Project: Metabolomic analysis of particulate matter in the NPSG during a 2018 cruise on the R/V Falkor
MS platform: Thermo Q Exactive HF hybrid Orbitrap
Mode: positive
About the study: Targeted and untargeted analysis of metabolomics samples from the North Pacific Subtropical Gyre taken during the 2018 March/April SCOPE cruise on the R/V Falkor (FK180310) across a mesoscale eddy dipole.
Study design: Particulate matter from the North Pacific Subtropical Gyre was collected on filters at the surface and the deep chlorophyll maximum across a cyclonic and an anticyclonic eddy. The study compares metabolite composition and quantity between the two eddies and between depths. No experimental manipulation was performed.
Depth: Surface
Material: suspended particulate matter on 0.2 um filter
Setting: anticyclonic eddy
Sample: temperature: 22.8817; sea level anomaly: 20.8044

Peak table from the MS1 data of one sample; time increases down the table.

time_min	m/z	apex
19.22	267.977	6.4e4
19.22	239.964	5.1e4
19.24	220.920	1.7e5
19.24	195.974	1.7e5
19.25	219.989	2.6e5
19.25	89.108	1.2e5
19.25	261.946	8.4e4
19.25	196.974	7.7e4
19.27	80.980	2.6e5
19.27	222.953	1.3e5
19.27	221.987	8.0e4
19.27	179.964	4.5e4
19.27	219.956	4.5e4
19.28	98.991	1.6e5
19.28	178.963	1.5e5
19.28	141.000	7.0e4
19.28	150.001	6.1e4
19.28	285.961	5.3e4
19.28	180.960	5.0e4
19.28	136.022	4.8e4
19.28	614.790	4.6e4
19.30	218.955	1.6e5
19.30	220.953	4.8e4
19.30	142.939	4.1e4
19.31	140.017	1.3e5
19.31	118.123	6.1e4
19.33	260.912	2.0e5
19.34	285.928	1.3e5
19.34	458.827	8.5e4
19.34	245.969	7.6e4
19.34	204.942	5.2e4
19.34	244.154	5.1e4
19.34	169.134	4.9e4
19.34	249.185	4.4e4
19.34	105.954	4.4e4
19.34	152.082	4.1e4
19.36	83.039	4.7e4
19.37	165.012	1.5e5
19.37	286.924	1.3e5
19.37	246.932	1.0e5
